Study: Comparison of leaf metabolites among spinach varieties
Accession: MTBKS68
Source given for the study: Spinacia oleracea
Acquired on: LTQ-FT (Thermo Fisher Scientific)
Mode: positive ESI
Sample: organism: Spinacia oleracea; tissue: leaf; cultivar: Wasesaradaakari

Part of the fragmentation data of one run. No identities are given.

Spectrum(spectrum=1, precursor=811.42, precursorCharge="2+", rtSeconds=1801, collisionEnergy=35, peaks={736.99: 1000, 680.21: 465, 788.45: 210, 736.29: 188, 1165.48: 186, 666.13: 148, 680.81: 116, 793.69: 104, 722.77: 103, 1164.47: 74, 1066.44: 68, 1222.55: 67, 727.86: 54, 666.86: 48, 1065.48: 45, 1223.55: 38, 681.48: 38, 1221.58: 34})

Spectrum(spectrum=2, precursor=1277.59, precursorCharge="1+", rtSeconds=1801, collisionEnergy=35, peaks={1142.95: 1000, 1259.78: 594})

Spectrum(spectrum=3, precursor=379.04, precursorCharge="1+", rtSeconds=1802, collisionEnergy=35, peaks={310.97: 1000, 310.02: 401})

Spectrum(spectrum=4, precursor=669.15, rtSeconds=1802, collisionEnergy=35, peaks={347.06: 1000, 323.16: 142, 269.04: 92, 332.12: 68, 230.23: 47, 331.16: 46})

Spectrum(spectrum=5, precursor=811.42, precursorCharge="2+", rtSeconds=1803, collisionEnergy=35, peaks={736.76: 1000, 680.18: 586, 788.56: 237, 737.39: 223, 1165.61: 195, 680.93: 156, 722.78: 152, 666.17: 130, 1164.57: 107, 793.52: 93, 1222.52: 73, 728.28: 72, 1166.56: 63, 1066.40: 62, 787.89: 47, 723.48: 45, 995.39: 39, 794.34: 38})

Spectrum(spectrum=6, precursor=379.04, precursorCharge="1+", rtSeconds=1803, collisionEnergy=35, peaks={310.94: 1000, 310.00: 304})

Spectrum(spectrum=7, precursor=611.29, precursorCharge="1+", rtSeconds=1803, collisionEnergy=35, peaks={450.11: 1000, 398.22: 773, 399.22: 710, 449.18: 676, 579.35: 412, 397.17: 316, 448.32: 230, 195.04: 154, 438.20: 103, 366.17: 102, 367.19: 97, 369.20: 96, 593.21: 91, 196.09: 88, 236.16: 79, 370.26: 78, 237.27: 73, 437.27: 70})

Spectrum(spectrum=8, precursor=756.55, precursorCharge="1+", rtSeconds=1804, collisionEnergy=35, peaks={330.04: 1000, 328.98: 550, 496.01: 283, 500.36: 213, 666.16: 174, 530.34: 172, 601.46: 171, 478.39: 156, 409.00: 133, 710.32: 127, 657.34: 122, 594.35: 113, 314.04: 102, 741.57: 100, 260.17: 99, 658.57: 94, 399.25: 71, 315.01: 60})

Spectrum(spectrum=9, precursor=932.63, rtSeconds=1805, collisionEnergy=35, peaks={898.48: 1000, 899.14: 602, 646.49: 521, 861.01: 457, 799.54: 383, 837.58: 369, 331.96: 267, 908.77: 218, 884.65: 216, 766.27: 210, 757.48: 208, 855.87: 205, 733.09: 181, 582.66: 175, 767.32: 175, 865.95: 173, 828.05: 159, 878.77: 158})

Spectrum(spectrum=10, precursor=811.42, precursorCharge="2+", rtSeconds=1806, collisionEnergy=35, peaks={736.76: 1000, 680.19: 521, 737.58: 346, 788.48: 246, 1165.52: 201, 680.97: 198, 666.22: 188, 723.05: 179, 1164.50: 108, 1222.51: 99, 727.84: 78, 794.04: 75, 1066.51: 74, 667.04: 73, 1166.50: 62, 793.33: 59, 728.63: 46, 308.33: 37})

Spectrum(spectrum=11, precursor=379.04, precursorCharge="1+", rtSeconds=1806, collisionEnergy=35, peaks={310.94: 1000, 309.98: 298})

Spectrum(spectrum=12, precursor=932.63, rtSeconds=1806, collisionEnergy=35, peaks={898.80: 1000, 911.95: 538, 860.77: 513, 748.06: 427, 868.80: 287, 727.13: 274, 767.14: 263, 896.40: 238, 845.91: 210, 879.65: 205, 919.62: 201, 561.24: 201, 899.49: 190, 912.66: 186, 832.49: 178, 489.15: 177, 893.17: 174, 790.20: 166})

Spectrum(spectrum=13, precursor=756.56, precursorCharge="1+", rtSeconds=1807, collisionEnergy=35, peaks={496.33: 1000, 314.06: 882, 500.15: 754, 265.88: 680, 478.48: 598, 609.31: 534, 710.47: 524, 682.10: 488, 316.31: 431, 624.24: 402, 712.35: 299, 426.97: 273, 731.25: 271, 330.31: 266, 504.10: 261, 329.20: 236, 584.45: 223, 229.02: 198})

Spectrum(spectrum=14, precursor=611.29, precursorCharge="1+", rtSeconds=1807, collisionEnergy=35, peaks={450.12: 1000, 399.26: 824, 449.21: 741, 398.22: 706, 397.27: 418, 579.29: 406, 448.26: 237, 437.18: 134, 369.16: 131, 366.21: 111, 436.09: 107, 367.22: 107, 370.16: 105, 195.11: 105, 438.25: 104, 578.41: 80, 365.19: 70, 196.26: 69})

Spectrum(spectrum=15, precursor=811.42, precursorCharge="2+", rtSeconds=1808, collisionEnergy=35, peaks={736.70: 1000, 680.19: 543, 737.41: 390, 788.45: 232, 1165.54: 174, 680.95: 173, 723.01: 151, 666.17: 115, 793.51: 98, 1164.71: 93, 1222.62: 76, 1166.55: 75, 1066.41: 55, 1065.44: 54, 666.92: 41, 1221.51: 38, 727.65: 34, 802.14: 31})

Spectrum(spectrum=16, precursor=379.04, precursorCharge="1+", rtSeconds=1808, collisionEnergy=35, peaks={310.99: 1000, 309.99: 305})

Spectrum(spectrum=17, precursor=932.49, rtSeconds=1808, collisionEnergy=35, peaks={861.12: 1000, 866.01: 836, 899.03: 696, 880.16: 501, 826.98: 461, 765.99: 411, 840.02: 407, 489.23: 293, 867.57: 248, 917.69: 185, 767.10: 175, 616.55: 159, 876.36: 118, 553.28: 112, 802.33: 104, 455.63: 81})

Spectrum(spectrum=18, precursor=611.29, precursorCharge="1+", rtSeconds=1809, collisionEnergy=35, peaks={450.28: 1000, 399.32: 988, 449.22: 839, 398.26: 784, 579.32: 409, 397.24: 345, 448.23: 281, 369.25: 133, 438.23: 125, 367.23: 121, 368.27: 119, 196.20: 117, 195.16: 113, 236.19: 112, 437.15: 104, 366.26: 97, 370.14: 97, 365.27: 85})

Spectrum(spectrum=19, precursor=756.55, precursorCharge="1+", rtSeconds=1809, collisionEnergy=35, peaks={709.98: 1000, 330.09: 974, 684.64: 681, 738.00: 573, 500.29: 566, 242.26: 496, 496.40: 430, 453.31: 417, 579.60: 368, 241.23: 322, 328.89: 306, 734.11: 303, 584.14: 294, 576.50: 252, 635.13: 211, 573.25: 179, 314.28: 140, 260.06: 123})

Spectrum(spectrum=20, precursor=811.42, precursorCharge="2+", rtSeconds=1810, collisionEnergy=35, peaks={736.72: 1000, 680.24: 544, 737.40: 428, 1165.44: 214, 788.35: 212, 681.00: 167, 722.86: 161, 793.64: 137, 1164.54: 110, 666.61: 109, 728.14: 102, 1222.45: 95, 1166.43: 77, 789.19: 61, 665.92: 61, 1065.44: 56, 1066.50: 53, 723.65: 39})

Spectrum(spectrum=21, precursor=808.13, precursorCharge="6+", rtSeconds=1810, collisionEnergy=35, peaks={1012.87: 1000, 759.96: 673, 919.06: 395, 741.96: 307, 903.58: 245, 1120.55: 182, 840.69: 162, 899.94: 145, 685.19: 144, 846.85: 136, 767.34: 113, 733.05: 106, 869.05: 87, 1013.73: 74, 628.70: 57, 1482.71: 54, 847.61: 53, 602.84: 49})

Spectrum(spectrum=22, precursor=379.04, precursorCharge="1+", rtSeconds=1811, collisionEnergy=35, peaks={310.97: 1000, 309.99: 295})

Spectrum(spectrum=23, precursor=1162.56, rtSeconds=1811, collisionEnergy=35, peaks={964.73: 1000, 1144.27: 469, 1024.43: 446, 879.69: 402, 542.01: 239})

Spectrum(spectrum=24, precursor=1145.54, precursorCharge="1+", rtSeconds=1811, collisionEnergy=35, peaks={1087.60: 1000, 899.14: 548, 1086.87: 510, 492.17: 437})

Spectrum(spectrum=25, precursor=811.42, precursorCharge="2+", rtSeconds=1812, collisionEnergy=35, peaks={736.77: 1000, 680.45: 536, 737.47: 322, 788.50: 206, 1165.49: 193, 679.77: 147, 722.78: 137, 666.11: 119, 1164.56: 99, 1066.50: 95, 727.96: 89, 1222.56: 86, 794.01: 79, 1166.49: 67, 723.43: 54, 793.35: 50, 1065.43: 49, 1223.69: 46})

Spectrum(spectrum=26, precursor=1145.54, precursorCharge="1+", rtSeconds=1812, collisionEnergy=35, peaks={858.76: 1000, 854.57: 247, 350.01: 153})

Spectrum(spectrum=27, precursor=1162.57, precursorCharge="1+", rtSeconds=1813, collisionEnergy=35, peaks={1047.73: 1000, 832.26: 824, 874.25: 693, 999.22: 323, 1006.33: 260, 982.53: 147, 835.53: 72})

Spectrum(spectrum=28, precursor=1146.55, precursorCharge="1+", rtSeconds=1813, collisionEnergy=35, peaks={931.76: 1000, 829.58: 454, 414.28: 433, 837.61: 89})

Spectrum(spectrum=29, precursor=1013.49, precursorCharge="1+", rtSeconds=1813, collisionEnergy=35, peaks={728.24: 1000, 964.11: 940, 843.23: 499, 848.06: 492, 970.17: 483, 962.99: 454, 881.33: 307, 884.52: 288, 572.13: 276, 496.46: 225, 998.39: 203, 978.39: 164, 747.34: 123, 842.56: 50})

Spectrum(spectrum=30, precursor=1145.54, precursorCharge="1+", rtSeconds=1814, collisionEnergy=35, peaks={1064.05: 1000, 805.38: 707})

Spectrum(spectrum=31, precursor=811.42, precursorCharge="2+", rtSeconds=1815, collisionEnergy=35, peaks={736.73: 1000, 680.43: 528, 737.43: 297, 1165.53: 186, 679.80: 168, 788.21: 166, 722.74: 150, 666.52: 125, 1164.68: 103, 788.87: 94, 793.95: 85, 1066.53: 83, 793.32: 76, 1222.54: 65, 1166.55: 51, 665.87: 48, 1221.60: 47, 723.55: 42})

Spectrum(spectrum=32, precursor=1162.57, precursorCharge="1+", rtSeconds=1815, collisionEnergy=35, peaks={1133.59: 1000, 852.93: 586, 1032.28: 321})

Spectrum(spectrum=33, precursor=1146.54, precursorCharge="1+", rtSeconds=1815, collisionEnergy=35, peaks={884.36: 1000, 1089.09: 180})

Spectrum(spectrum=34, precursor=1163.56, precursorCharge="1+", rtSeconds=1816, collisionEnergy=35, peaks={1128.75: 1000, 987.27: 338, 532.27: 331, 741.28: 75})

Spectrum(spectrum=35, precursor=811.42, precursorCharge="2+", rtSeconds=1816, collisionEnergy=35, peaks={737.07: 1000, 680.28: 527, 736.46: 219, 788.57: 187, 1165.55: 154, 666.19: 134, 722.79: 120, 681.07: 95, 1164.62: 92, 1066.37: 73, 728.11: 68, 793.43: 62, 1166.53: 61, 723.42: 54, 1222.60: 52, 1065.37: 50, 995.52: 39, 1221.76: 36})

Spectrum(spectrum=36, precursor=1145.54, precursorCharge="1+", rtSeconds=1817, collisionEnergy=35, peaks={1101.82: 1000, 1087.30: 664, 1016.91: 618})

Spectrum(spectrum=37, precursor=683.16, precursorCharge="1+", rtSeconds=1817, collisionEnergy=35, peaks={361.13: 1000, 323.04: 58})

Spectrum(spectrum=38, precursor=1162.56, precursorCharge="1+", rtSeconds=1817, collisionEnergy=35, peaks={1031.44: 1000, 1048.73: 636, 835.82: 230})

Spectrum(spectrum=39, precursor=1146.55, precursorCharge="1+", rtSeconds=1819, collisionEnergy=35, peaks={823.25: 1000, 1131.84: 779, 1061.55: 481, 1028.44: 303, 477.69: 220})

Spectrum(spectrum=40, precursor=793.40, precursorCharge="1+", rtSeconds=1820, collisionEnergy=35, peaks={775.13: 1000, 778.96: 975, 331.01: 374, 536.18: 357, 347.09: 326, 635.36: 238})

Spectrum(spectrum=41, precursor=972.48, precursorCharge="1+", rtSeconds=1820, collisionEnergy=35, peaks={439.15: 1000, 336.84: 211, 954.30: 187, 741.77: 138, 915.61: 131, 810.13: 75, 641.21: 61, 733.93: 59, 392.93: 33})

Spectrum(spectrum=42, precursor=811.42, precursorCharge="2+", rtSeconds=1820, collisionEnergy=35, peaks={736.99: 1000, 680.54: 429, 788.48: 191, 679.88: 169, 1165.47: 159, 666.26: 139, 736.34: 122, 722.76: 106, 1222.57: 74, 1164.59: 67, 727.99: 65, 793.40: 62, 1066.48: 58, 1166.58: 57, 1065.58: 44, 723.37: 38, 1223.50: 33, 737.91: 32})

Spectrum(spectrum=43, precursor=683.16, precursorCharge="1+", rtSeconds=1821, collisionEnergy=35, peaks={361.11: 1000, 323.11: 61, 346.09: 32})

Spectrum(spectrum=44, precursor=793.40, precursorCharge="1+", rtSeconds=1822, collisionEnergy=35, peaks={683.52: 1000, 784.12: 392, 696.59: 379, 765.53: 266, 461.97: 216, 551.36: 202, 693.19: 148, 560.19: 140, 775.23: 111})

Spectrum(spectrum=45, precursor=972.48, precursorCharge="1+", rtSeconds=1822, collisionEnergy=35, peaks={439.31: 1000, 841.44: 71, 810.50: 41, 825.49: 33, 775.35: 30})

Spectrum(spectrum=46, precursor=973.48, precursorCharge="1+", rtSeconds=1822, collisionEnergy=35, peaks={439.39: 1000, 855.92: 445, 933.55: 374, 715.58: 323, 440.36: 306, 895.00: 242, 501.87: 230, 946.16: 205, 954.61: 148, 929.19: 134, 808.38: 119, 899.01: 91, 842.09: 61, 942.78: 40})

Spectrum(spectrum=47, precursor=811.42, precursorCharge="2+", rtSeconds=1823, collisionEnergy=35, peaks={736.74: 1000, 680.19: 527, 737.45: 256, 788.49: 248, 1165.51: 176, 722.73: 159, 666.19: 138, 793.65: 127, 680.95: 120, 1164.53: 84, 727.88: 80, 1222.06: 76, 1066.50: 72, 1065.54: 54, 1166.64: 48, 723.56: 48, 667.00: 47, 994.49: 33})

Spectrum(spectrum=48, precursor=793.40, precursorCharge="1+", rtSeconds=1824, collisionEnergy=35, peaks={764.88: 1000, 719.44: 750, 312.30: 730, 756.03: 681, 765.88: 598, 775.11: 451, 411.36: 390, 761.37: 360, 707.15: 254, 612.43: 242, 494.27: 226, 481.11: 215, 634.52: 189, 271.41: 162, 628.20: 116})

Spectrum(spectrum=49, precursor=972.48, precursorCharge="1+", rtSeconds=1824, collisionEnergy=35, peaks={439.28: 1000, 810.37: 318, 940.79: 190, 954.39: 178, 746.36: 165, 421.47: 141, 504.58: 129, 791.99: 31})

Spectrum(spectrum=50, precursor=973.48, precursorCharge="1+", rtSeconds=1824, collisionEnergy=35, peaks={440.30: 1000, 439.20: 251, 287.00: 122, 392.53: 115, 793.60: 102, 811.20: 101, 372.37: 79, 394.49: 68, 785.38: 60, 593.27: 51, 283.35: 45})

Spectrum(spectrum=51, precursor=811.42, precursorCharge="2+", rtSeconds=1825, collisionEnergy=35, peaks={736.74: 1000, 680.20: 672, 737.47: 282, 788.49: 264, 1165.61: 250, 680.90: 149, 722.79: 144, 666.19: 138, 1164.54: 127, 1222.51: 106, 793.58: 96, 723.53: 96, 728.10: 91, 1066.53: 89, 1166.55: 57, 1065.48: 56, 308.23: 43, 995.51: 42})

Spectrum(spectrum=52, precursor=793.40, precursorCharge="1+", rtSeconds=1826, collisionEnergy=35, peaks={728.69: 1000, 654.31: 671, 743.34: 469, 711.65: 408, 778.98: 397, 458.74: 219, 774.62: 98, 776.46: 93, 747.21: 79, 671.39: 77, 617.24: 48})

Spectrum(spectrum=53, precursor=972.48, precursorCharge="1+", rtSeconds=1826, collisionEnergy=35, peaks={439.12: 1000, 681.62: 222, 653.12: 150, 954.28: 141, 810.52: 117, 746.97: 73, 792.40: 61, 393.62: 58, 287.05: 42})

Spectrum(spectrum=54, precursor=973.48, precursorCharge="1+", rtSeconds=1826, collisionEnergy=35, peaks={440.17: 1000, 439.35: 988, 935.78: 629, 904.96: 583, 343.36: 542, 940.97: 206, 914.46: 205, 775.39: 204, 953.99: 190, 810.25: 157, 694.64: 154, 876.55: 149, 720.02: 104, 303.39: 79, 810.98: 73, 748.26: 69, 672.46: 59, 354.31: 59})

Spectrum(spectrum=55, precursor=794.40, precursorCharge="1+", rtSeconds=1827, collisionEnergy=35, peaks={635.38: 1000, 670.74: 875, 579.08: 749, 785.54: 651, 706.86: 621, 544.17: 415, 775.05: 371, 295.34: 339, 439.68: 285, 256.51: 268, 762.08: 253, 319.31: 253, 347.30: 250, 664.88: 211, 622.67: 163, 459.50: 135, 422.37: 111, 624.99: 99})

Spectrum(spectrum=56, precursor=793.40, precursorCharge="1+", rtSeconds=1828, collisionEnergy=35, peaks={647.18: 1000, 677.99: 847, 439.18: 735, 673.62: 648, 757.84: 217, 756.51: 139, 780.13: 118, 567.04: 96})

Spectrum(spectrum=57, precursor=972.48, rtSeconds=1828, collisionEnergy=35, peaks={439.14: 1000, 393.48: 138, 754.83: 89, 315.62: 71, 775.05: 63, 601.22: 33, 700.27: 33})

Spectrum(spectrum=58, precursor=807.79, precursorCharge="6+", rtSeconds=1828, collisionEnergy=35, peaks={1012.88: 1000, 760.05: 683, 919.12: 402, 1120.68: 208, 840.80: 164, 741.75: 154, 847.53: 132, 900.23: 125, 846.77: 125, 685.36: 124, 903.31: 115, 742.46: 94, 628.88: 93, 904.02: 93, 790.43: 86, 602.69: 83, 767.19: 71, 987.35: 58})

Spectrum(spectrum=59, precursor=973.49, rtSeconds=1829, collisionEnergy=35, peaks={440.38: 1000, 439.29: 557, 779.70: 293, 941.06: 292, 903.22: 280, 848.85: 189, 834.03: 178, 575.90: 173, 375.03: 159, 287.12: 131, 943.70: 94, 890.71: 85, 393.21: 75, 792.15: 63})

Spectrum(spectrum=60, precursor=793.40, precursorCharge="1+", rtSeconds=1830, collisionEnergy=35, peaks={604.50: 1000, 775.29: 780, 679.23: 709, 617.71: 486, 551.20: 417, 349.52: 344, 625.51: 278, 403.33: 270, 439.05: 215, 630.67: 178, 572.11: 174, 543.30: 170, 468.54: 140, 331.10: 122, 773.50: 113, 735.56: 88, 694.44: 87})

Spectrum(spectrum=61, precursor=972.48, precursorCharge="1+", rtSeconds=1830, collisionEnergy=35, peaks={439.30: 1000, 393.28: 731, 937.62: 585, 764.79: 529, 845.51: 78, 524.09: 61, 671.17: 55, 415.04: 52, 700.81: 47})

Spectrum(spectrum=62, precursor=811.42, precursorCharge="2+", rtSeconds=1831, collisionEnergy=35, peaks={736.95: 1000, 680.35: 576, 1165.51: 192, 788.32: 186, 722.87: 183, 736.32: 148, 666.16: 112, 793.71: 102, 666.78: 79, 1164.50: 74, 1066.48: 61, 1222.56: 60, 728.13: 59, 737.97: 54, 1166.49: 51, 789.05: 50, 1065.34: 45, 1221.56: 40})

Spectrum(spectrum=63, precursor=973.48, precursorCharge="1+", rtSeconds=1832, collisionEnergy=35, peaks={439.51: 1000, 440.38: 759, 437.19: 368, 874.28: 356, 393.55: 323, 849.35: 305, 889.96: 294, 342.15: 267, 682.32: 246, 943.37: 236, 842.31: 193, 606.48: 187, 502.51: 129, 748.46: 120, 672.37: 100, 282.25: 79, 810.96: 57, 955.05: 56})

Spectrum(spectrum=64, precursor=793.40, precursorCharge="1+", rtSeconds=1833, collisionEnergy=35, peaks={775.28: 1000, 765.52: 810, 439.43: 637, 773.56: 636, 714.98: 473, 422.25: 419, 612.09: 351, 473.49: 259})

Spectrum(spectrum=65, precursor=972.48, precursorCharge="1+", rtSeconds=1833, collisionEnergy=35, peaks={439.34: 1000, 565.46: 159, 393.65: 127, 918.23: 122, 355.24: 102, 733.92: 86, 954.25: 66, 810.24: 53, 959.41: 43, 775.46: 39, 575.62: 36, 804.99: 34})

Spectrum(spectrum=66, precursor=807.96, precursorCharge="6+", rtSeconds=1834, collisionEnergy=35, peaks={1012.78: 1000, 759.83: 811, 840.75: 259, 918.73: 246, 846.97: 239, 919.36: 219, 1120.41: 208, 904.11: 195, 903.32: 162, 685.50: 147, 742.45: 141, 900.05: 129, 602.78: 125, 741.78: 121, 628.81: 98, 696.43: 85, 956.84: 79, 788.13: 68})

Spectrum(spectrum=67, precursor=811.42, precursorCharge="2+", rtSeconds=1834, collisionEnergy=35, peaks={736.71: 1000, 680.18: 598, 737.48: 275, 1165.60: 185, 788.53: 185, 722.87: 130, 680.88: 128, 666.22: 123, 1164.62: 89, 1066.39: 76, 1222.53: 75, 793.98: 66, 793.26: 62, 727.91: 56, 1166.61: 49, 666.97: 47, 723.52: 46, 1065.31: 38})

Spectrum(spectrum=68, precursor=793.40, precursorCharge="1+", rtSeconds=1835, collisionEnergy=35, peaks={728.07: 1000, 504.50: 576, 393.22: 552, 353.33: 516, 365.68: 439, 439.31: 404, 493.54: 300, 502.46: 239, 672.41: 219, 582.63: 216, 731.60: 189, 591.03: 162, 775.46: 142, 581.43: 138, 349.47: 108})

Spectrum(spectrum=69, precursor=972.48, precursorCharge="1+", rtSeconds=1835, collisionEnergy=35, peaks={439.38: 1000, 393.65: 90, 542.30: 88, 615.32: 70, 810.60: 63, 647.54: 60, 762.38: 57, 421.47: 55, 868.26: 40, 747.07: 36})

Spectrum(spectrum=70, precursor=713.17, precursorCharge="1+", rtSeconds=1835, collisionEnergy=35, peaks={361.08: 1000, 353.04: 91, 260.10: 43, 328.16: 40, 346.15: 35, 331.11: 30})

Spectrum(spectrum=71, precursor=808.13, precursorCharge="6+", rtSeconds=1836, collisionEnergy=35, peaks={1012.83: 1000, 759.89: 723, 919.13: 334, 741.91: 210, 903.54: 209, 685.36: 190, 846.89: 188, 840.75: 167, 1120.38: 112, 899.90: 106, 767.16: 83, 837.93: 82, 900.59: 78, 790.61: 76, 732.98: 75, 602.83: 73, 760.87: 65, 1050.49: 61})

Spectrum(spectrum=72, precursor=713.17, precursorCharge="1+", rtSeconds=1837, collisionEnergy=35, peaks={361.06: 1000, 353.03: 83, 260.15: 40, 328.00: 36, 346.16: 31})

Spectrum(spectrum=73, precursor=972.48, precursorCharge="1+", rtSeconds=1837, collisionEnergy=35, peaks={439.26: 1000, 579.48: 57, 393.38: 49, 313.38: 48})

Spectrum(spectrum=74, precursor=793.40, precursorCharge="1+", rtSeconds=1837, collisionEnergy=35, peaks={656.96: 1000, 385.18: 895, 757.26: 881, 714.31: 734, 647.44: 515, 515.06: 504, 716.89: 391, 718.34: 282, 774.65: 193, 439.16: 157, 616.11: 156})
